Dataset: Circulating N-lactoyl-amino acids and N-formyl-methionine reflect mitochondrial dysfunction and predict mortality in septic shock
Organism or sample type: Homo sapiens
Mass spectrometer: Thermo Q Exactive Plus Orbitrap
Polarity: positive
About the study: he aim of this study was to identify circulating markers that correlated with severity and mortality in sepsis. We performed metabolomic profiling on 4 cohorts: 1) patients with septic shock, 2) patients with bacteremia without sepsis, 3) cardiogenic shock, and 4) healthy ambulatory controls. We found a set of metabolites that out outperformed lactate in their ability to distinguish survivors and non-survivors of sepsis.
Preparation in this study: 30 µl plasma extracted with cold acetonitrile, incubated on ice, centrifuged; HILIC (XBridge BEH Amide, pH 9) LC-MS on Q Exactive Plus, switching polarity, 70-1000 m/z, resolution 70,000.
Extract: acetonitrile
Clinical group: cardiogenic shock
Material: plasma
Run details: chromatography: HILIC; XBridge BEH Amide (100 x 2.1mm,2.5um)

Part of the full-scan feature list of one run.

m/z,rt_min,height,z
548.371,1.68,9.0e5,1
582.423,1.68,6.9e5,-
179.128,1.68,4.2e5,-
808.488,1.68,3.8e5,-
358.295,1.68,3.6e5,-
128.107,1.68,3.6e5,-
199.001,1.68,3.3e5,-
158.118,1.68,3.3e5,-
536.371,1.68,2.4e5,-
131.090,1.68,2.1e5,-
368.279,1.70,7.9e5,-
566.322,1.70,2.5e5,-
602.392,1.70,2.0e5,-
806.471,1.70,2.0e5,-
130.586,1.70,1.9e5,-
71.072,1.70,1.2e5,-
344.279,1.72,7.0e5,1
580.409,1.72,6.8e5,-
438.297,1.72,3.3e5,-
780.455,1.72,2.4e5,-
479.333,1.72,2.2e5,-
356.279,1.72,2.2e5,-
366.264,1.72,1.3e5,-
804.455,1.72,1.3e5,-
166.062,1.72,1.2e5,-
199.181,1.72,7.7e4,-
578.392,1.74,1.2e6,1
528.310,1.74,7.6e5,1
508.340,1.74,5.6e5,-
124.083,1.74,5.3e5,-
478.329,1.74,4.2e5,-
496.711,1.74,3.1e5,-
130.083,1.74,2.6e5,-
781.458,1.74,1.9e5,-
124.334,1.74,1.8e5,-
500.321,1.74,7.9e4,-
104.107,1.76,8.6e5,-
342.264,1.76,5.1e5,-
504.308,1.76,4.3e5,1
490.365,1.76,2.5e5,-
104.105,1.76,1.5e5,-
416.316,1.78,1.0e6,1
989.656,1.78,2.3e5,-
552.377,1.78,1.2e5,-
184.060,1.80,8.2e5,-
500.276,1.80,6.3e5,1
80.049,1.80,6.3e5,-
132.102,1.80,3.3e5,-
973.625,1.80,1.3e5,-
492.308,1.80,1.3e5,-
283.049,1.80,1.2e5,-
819.641,1.80,1.0e5,-
837.619,1.80,8.4e4,1
154.086,1.80,6.9e4,-
392.287,1.80,5.7e4,-
192.105,1.81,7.2e5,-
201.077,1.81,4.1e5,-
428.374,1.81,2.9e5,1
265.112,1.81,1.9e5,-
195.113,1.81,1.4e5,-
157.076,1.81,1.4e5,-
200.997,1.81,1.3e5,-
111.092,1.81,1.2e5,-
408.311,1.81,1.0e5,-
141.102,1.81,7.3e4,-
109.101,1.81,5.3e4,-
424.342,1.83,1.1e6,1
144.102,1.83,6.1e5,-
175.087,1.83,6.1e5,-
904.590,1.83,3.9e5,1
689.559,1.83,3.1e5,1
627.534,1.83,2.3e5,1
78.173,1.83,2.2e5,-
145.076,1.83,1.9e5,-
758.625,1.83,1.5e5,-
585.375,1.83,1.1e5,-
799.668,1.83,1.1e5,-
196.144,1.83,1.1e5,-
204.077,1.83,1.0e5,-
259.119,1.83,9.9e4,-
313.237,1.83,9.2e4,-
111.055,1.83,8.5e4,-
337.142,1.83,8.5e4,-
97.040,1.83,8.0e4,-
78.285,1.83,7.8e4,-
95.086,1.83,7.5e4,-
165.091,1.83,7.3e4,-
101.073,1.83,6.9e4,-
170.071,1.83,6.7e4,-
727.573,1.83,5.9e4,-
348.274,1.83,5.5e4,-
87.622,1.83,4.6e4,-
218.092,1.85,9.0e5,1
675.543,1.85,9.0e5,1
517.331,1.85,5.6e5,-
464.283,1.85,4.4e5,1
86.060,1.85,3.7e5,-
476.277,1.85,3.6e5,1
72.081,1.85,3.2e5,-
500.304,1.85,2.8e5,1
181.035,1.85,2.4e5,-
673.528,1.85,2.4e5,1
482.295,1.85,2.0e5,1
398.326,1.85,1.7e5,-
434.326,1.85,1.1e5,-
876.559,1.85,1.1e5,-
422.327,1.85,9.3e4,-
248.128,1.85,8.7e4,-
887.564,1.85,8.3e4,-
575.372,1.85,8.2e4,-
603.535,1.85,7.8e4,-
389.269,1.85,7.5e4,-
135.080,1.85,6.9e4,-
155.081,1.85,4.7e4,-
299.139,1.87,1.2e6,1
162.066,1.87,5.4e5,1
584.258,1.87,5.4e5,1
225.999,1.87,3.4e5,-
247.065,1.87,3.1e5,-
330.137,1.87,2.8e5,-
213.098,1.87,1.9e5,-
490.291,1.87,1.7e5,-
372.311,1.87,1.4e5,-
158.060,1.87,1.3e5,-
202.064,1.87,1.2e5,-
245.103,1.87,8.6e4,-
394.295,1.87,8.6e4,-
113.042,1.87,7.7e4,-
149.071,1.87,7.4e4,-
647.511,1.87,7.1e4,-
286.127,1.87,6.9e4,-
98.060,1.87,6.8e4,-
168.066,1.87,6.6e4,-
161.071,1.87,6.3e4,-
131.053,1.87,6.1e4,-
187.144,1.87,5.6e4,-
177.040,1.87,5.4e4,-
227.995,1.87,4.3e4,-
496.717,1.87,4.0e4,-
115.050,1.89,3.7e5,-
331.248,1.89,1.7e5,-
233.103,1.89,7.2e4,-
876.799,1.89,7.1e4,-
138.074,1.89,6.8e4,-
349.140,1.89,6.4e4,-
148.039,1.89,6.3e4,-
174.149,1.89,6.0e4,-
155.107,1.89,5.8e4,-
201.025,1.89,5.7e4,-
112.076,1.89,5.6e4,-
199.144,1.89,5.6e4,-
132.044,1.89,5.3e4,-
840.622,1.89,4.9e4,-
129.037,1.91,1.6e5,-
338.103,1.91,1.4e5,-
279.159,1.91,8.1e4,-
330.246,1.91,8.1e4,-
138.066,1.91,7.0e4,-
236.165,1.91,6.2e4,-
852.559,1.91,6.0e4,-
842.637,1.91,4.1e4,-
175.090,1.91,4.1e4,-
316.121,1.93,1.2e6,1
370.295,1.93,4.1e5,1
173.071,1.93,2.7e5,-
182.069,1.93,1.7e5,-
125.071,1.93,1.4e5,-
193.035,1.93,1.3e5,-
157.134,1.93,1.2e5,-
551.389,1.93,1.2e5,-
874.785,1.93,1.1e5,1
200.072,1.93,1.1e5,-
160.079,1.93,1.0e5,-
195.051,1.93,9.8e4,-
313.154,1.93,9.2e4,-
605.237,1.93,8.0e4,-
285.057,1.93,7.6e4,-
478.196,1.93,7.1e4,-
151.079,1.93,6.9e4,-
108.048,1.93,6.7e4,-
225.069,1.95,3.8e5,-
222.099,1.95,1.9e5,-
76.076,1.95,1.9e5,-
129.139,1.95,1.8e5,-
725.557,1.95,1.1e5,-
358.295,1.95,1.0e5,-
146.980,1.95,9.9e4,-
148.097,1.95,8.7e4,-
176.090,1.95,8.2e4,-
361.179,1.95,8.1e4,-
553.405,1.95,8.0e4,-
225.036,1.95,7.0e4,-
184.170,1.95,6.1e4,-
202.144,1.95,5.9e4,-
172.097,1.95,5.3e4,-
143.082,1.95,4.7e4,-
447.310,1.95,4.4e4,-
195.123,1.97,6.8e5,1
239.149,1.97,4.8e5,1
133.101,1.97,2.7e5,-
223.054,1.97,2.2e5,-
256.175,1.97,2.2e5,-
226.180,1.97,1.9e5,-
583.427,1.97,1.6e5,-
572.370,1.97,1.5e5,-
552.402,1.97,1.2e5,-
302.215,1.97,1.1e5,-
582.296,1.97,1.0e5,-
215.110,1.97,9.1e4,-
591.320,1.97,8.6e4,-
140.068,1.97,7.4e4,-
223.147,1.97,7.1e4,-
804.550,1.97,6.7e4,-
317.056,1.97,6.0e4,-
564.306,1.97,5.5e4,-
176.139,1.97,5.5e4,-
300.202,1.99,5.6e5,1
566.321,1.99,4.3e5,1
368.279,1.99,2.8e5,1
560.312,1.99,2.5e5,1
283.175,1.99,2.4e5,-
105.037,1.99,2.4e5,-
562.328,1.99,2.3e5,1
254.084,1.99,1.6e5,-
590.322,1.99,1.2e5,-
283.122,1.99,9.3e4,-
133.086,1.99,7.5e4,-
145.170,1.99,7.3e4,-
265.193,1.99,7.1e4,-
462.201,1.99,5.9e4,-
626.392,1.99,4.9e4,-
536.294,1.99,4.5e4,-
388.254,2.02,8.9e5,1
344.228,2.02,8.9e5,1
480.345,2.02,7.3e5,1
432.280,2.02,6.7e5,1
570.356,2.02,6.6e5,-
476.306,2.02,5.5e5,-
169.035,2.02,3.8e5,-
558.295,2.02,3.3e5,1
550.387,2.02,3.1e5,-
548.370,2.02,2.8e5,-
244.191,2.02,2.1e5,-
142.086,2.02,2.0e5,-
602.392,2.02,1.9e5,-
352.165,2.02,1.7e5,-
165.066,2.02,1.5e5,-
227.175,2.02,1.4e5,-
524.329,2.02,1.3e5,-
414.336,2.02,1.1e5,-
327.201,2.02,1.0e5,-
808.485,2.02,7.7e4,-
600.282,2.02,7.5e4,-
197.001,2.02,7.4e4,-
479.334,2.02,7.3e4,-
212.149,2.02,7.2e4,-
186.125,2.02,7.2e4,-
185.117,2.02,6.4e4,-
604.408,2.02,6.3e4,-
522.223,2.02,6.2e4,-
416.264,2.02,6.2e4,-
317.150,2.02,6.1e4,-
327.008,2.02,5.5e4,-
280.263,2.02,4.7e4,-
154.086,2.02,4.6e4,-
82.053,2.02,4.5e4,-
209.139,2.02,4.4e4,-
151.097,2.04,7.3e5,1
580.409,2.04,5.8e5,-
582.424,2.04,5.6e5,-
102.091,2.04,4.2e5,-
125.107,2.04,2.6e5,-
168.123,2.04,2.2e5,-
173.078,2.04,1.2e5,-
230.186,2.04,1.0e5,-
538.386,2.04,9.7e4,-
89.060,2.04,8.9e4,-
174.112,2.04,8.4e4,-
366.264,2.04,8.4e4,-
182.129,2.04,7.9e4,-
573.375,2.04,7.8e4,-
127.095,2.04,5.9e4,-
564.358,2.05,1.7e5,1
173.129,2.05,1.2e5,-
204.090,2.05,8.2e4,-
85.040,2.05,7.5e4,-
296.135,2.05,7.3e4,-
887.562,2.05,7.1e4,-
223.084,2.05,7.0e4,-
131.081,2.05,6.0e4,-
72.044,2.05,5.2e4,-
126.066,2.07,8.7e4,-
206.067,2.07,5.9e4,-
126.091,2.09,6.1e5,-
243.182,2.09,3.2e5,-
79.021,2.09,3.2e5,-
506.361,2.09,1.9e5,-
131.060,2.09,1.8e5,-
151.061,2.09,1.1e5,-
464.313,2.09,7.3e4,-
206.139,2.09,6.0e4,-
257.303,2.09,4.9e4,-
170.081,2.09,4.1e4,-
201.077,2.11,2.8e5,-
571.358,2.11,2.4e5,-
207.110,2.11,2.2e5,-
137.063,2.11,1.7e5,-
143.118,2.11,1.3e5,-
477.311,2.11,1.2e5,-
119.053,2.11,7.4e4,-
225.074,2.11,6.7e4,-
199.108,2.11,6.3e4,-
131.090,2.11,6.1e4,-
279.102,2.11,5.4e4,-
212.118,2.13,5.4e5,1
344.279,2.13,2.9e5,-
608.385,2.13,1.3e5,-
549.375,2.13,1.2e5,-
343.267,2.13,1.0e5,-
880.590,2.13,1.0e5,-
603.535,2.13,9.1e4,-
113.071,2.13,6.4e4,-
289.141,2.13,5.5e4,-
72.081,2.15,2.7e5,-
116.071,2.15,2.3e5,-
307.202,2.15,2.3e5,1
161.082,2.15,2.2e5,-
231.088,2.17,7.8e5,1
333.144,2.17,7.4e4,-
538.423,2.17,5.9e4,-
71.072,2.17,5.0e4,-
81.070,2.17,4.1e4,-
496.281,2.19,1.8e5,-
496.410,2.19,1.5e5,-
207.051,2.19,1.2e5,-
575.504,2.19,8.1e4,-
379.249,2.19,7.0e4,-
561.317,2.19,6.7e4,-
490.357,2.19,6.5e4,-
102.055,2.19,6.4e4,-
248.222,2.19,5.6e4,-
110.183,2.19,4.5e4,-
130.159,2.21,5.4e5,1
520.299,2.21,4.1e5,-
496.291,2.21,4.0e5,-
123.047,2.21,3.2e5,-
240.159,2.21,1.9e5,-
510.393,2.21,1.7e5,-
154.063,2.21,1.4e5,-
536.371,2.21,1.1e5,-
496.719,2.21,1.1e5,-
155.070,2.21,1.0e5,-
466.329,2.21,9.8e4,-
87.044,2.21,9.2e4,-
462.201,2.21,6.8e4,-
143.053,2.21,6.5e4,-
519.942,2.21,6.1e4,-
71.073,2.21,6.0e4,-
127.030,2.21,6.0e4,-
296.170,2.21,4.6e4,-
508.340,2.23,3.8e5,-
86.060,2.23,3.7e5,-
86.096,2.23,2.8e5,-
150.055,2.23,1.6e5,-
153.059,2.23,1.2e5,-
194.104,2.23,1.1e5,-
529.312,2.23,1.1e5,-
153.061,2.23,1.0e5,-
360.225,2.23,9.8e4,-
71.072,2.23,8.8e4,-
124.334,2.23,7.7e4,-
171.063,2.23,5.3e4,-
186.056,2.23,4.8e4,-
125.000,2.25,4.0e5,-
597.287,2.25,2.9e5,1
509.379,2.25,2.7e5,-
81.045,2.25,1.3e5,-
443.352,2.25,8.6e4,-
345.283,2.25,7.8e4,-
484.365,2.25,5.8e4,-
834.599,2.25,5.2e4,-
250.187,2.25,5.2e4,-
194.092,2.25,4.5e4,-
98.984,2.27,3.2e5,-
581.411,2.27,2.1e5,-
340.248,2.27,1.8e5,-
130.083,2.27,1.0e5,-
975.637,2.27,8.6e4,-
807.572,2.27,8.3e4,-
257.033,2.27,7.9e4,-
130.587,2.27,7.0e4,-
139.123,2.27,6.7e4,-
416.337,2.27,6.1e4,-
167.074,2.27,5.0e4,-
482.360,2.29,8.6e5,-
130.159,2.29,7.8e5,1
164.074,2.29,6.0e5,-
359.221,2.29,3.4e5,-
169.097,2.29,3.2e5,-
173.078,2.29,2.9e5,-
